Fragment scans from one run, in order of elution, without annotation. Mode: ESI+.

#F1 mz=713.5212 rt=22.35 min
# >50%
713.5173,311.2947,309.2801
# 10-50%
312.2979,310.2820,265.9623,226.9514,129.9875

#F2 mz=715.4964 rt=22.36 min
# >50%
715.4972
# <10%
713.5175,311.2956,309.2784,265.9632,226.9520,90.9769

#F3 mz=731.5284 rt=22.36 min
# >50%
731.5282
# 10-50%
729.0065
# <10%
729.5087,226.9523,90.9764

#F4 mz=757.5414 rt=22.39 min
# >50%
757.5443
# <10%
265.9634,226.9509,90.9771

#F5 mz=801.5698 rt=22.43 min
# >50%
801.5704
# <10%
226.9517

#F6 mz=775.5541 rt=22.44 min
# >50%
775.5534
# <10%
773.5543,226.9513

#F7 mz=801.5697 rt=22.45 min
# >50%
801.5693
# <10%
226.9527,90.9767

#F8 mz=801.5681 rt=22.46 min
# >50%
801.5688
# <10%
226.9512,90.9769

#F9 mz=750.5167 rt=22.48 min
# >50%
750.5177
# 10-50%
715.9994,715.4951
# <10%
716.4987,226.9518

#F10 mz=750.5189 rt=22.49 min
# >50%
750.5175
# 10-50%
715.4961
# <10%
716.5006,715.9966,129.9881

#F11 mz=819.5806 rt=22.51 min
# >50%
819.5807
# <10%
817.6514,817.5785,751.0203,226.9525

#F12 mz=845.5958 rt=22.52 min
# >50%
845.5965
# <10%
643.4283,265.9629,233.0765,226.9522,90.9766

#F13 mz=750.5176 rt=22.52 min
# >50%
750.5179
# <10%
715.9990,715.4980,129.9879

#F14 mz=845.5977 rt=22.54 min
# >50%
845.5978
# 10-50%
643.4328
# <10%
644.4344,265.9629,233.0773,226.9522,90.9771

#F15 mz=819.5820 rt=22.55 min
# >50%
819.5814
# <10%
265.9623,226.9517

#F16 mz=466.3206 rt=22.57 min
# >50%
466.3195
# 10-50%
265.9636
# <10%
226.9529

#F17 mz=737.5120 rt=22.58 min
# >50%
737.5119
# <10%
265.9632,226.9518

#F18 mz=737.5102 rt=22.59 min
# >50%
737.5091
# <10%
311.2941,309.2806,265.9640,226.9513,90.9772

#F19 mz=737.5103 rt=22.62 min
# >50%
737.5098
# <10%
311.2939,309.2778,226.9523,90.9769

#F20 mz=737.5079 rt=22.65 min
# >50%
737.5096
# <10%
311.2943,309.2786,226.9514,90.9765

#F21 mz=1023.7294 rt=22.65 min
# >50%
1023.7316
# <10%
1021.7125,1021.6797,226.9504

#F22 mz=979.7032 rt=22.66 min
# >50%
979.7043
# <10%
977.6880,977.6521,873.5551

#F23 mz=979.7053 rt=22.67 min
# >50%
979.7051
# <10%
977.6878

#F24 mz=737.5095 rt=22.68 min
# >50%
737.5094
# <10%
311.2944,309.2784,226.9512

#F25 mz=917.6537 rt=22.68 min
# >50%
917.6543
# <10%
226.9522,90.9765

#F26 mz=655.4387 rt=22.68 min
# >50%
655.4382
# <10%
245.0766

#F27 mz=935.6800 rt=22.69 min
# >50%
935.6777
# 10-50%
933.6536

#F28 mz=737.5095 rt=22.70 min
# >50%
737.5090
# <10%
311.2930,309.2785

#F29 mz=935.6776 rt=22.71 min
# >50%
935.6775
# 10-50%
933.6529

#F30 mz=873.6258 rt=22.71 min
# >50%
873.6260
# 10-50%
873.5529

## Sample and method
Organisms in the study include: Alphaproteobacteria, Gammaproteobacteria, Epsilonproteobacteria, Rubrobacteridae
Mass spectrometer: maXis
Study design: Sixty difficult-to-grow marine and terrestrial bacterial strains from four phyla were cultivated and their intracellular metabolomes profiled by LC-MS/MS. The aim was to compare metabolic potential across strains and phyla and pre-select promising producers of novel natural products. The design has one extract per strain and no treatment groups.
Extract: acetone extract of biomass
Material: bacterial cells
Method: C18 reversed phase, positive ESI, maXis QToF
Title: A metabolomics toolbox to assess and compare the metabolic potential of unexplored recalcitrant bacteria
MassIVE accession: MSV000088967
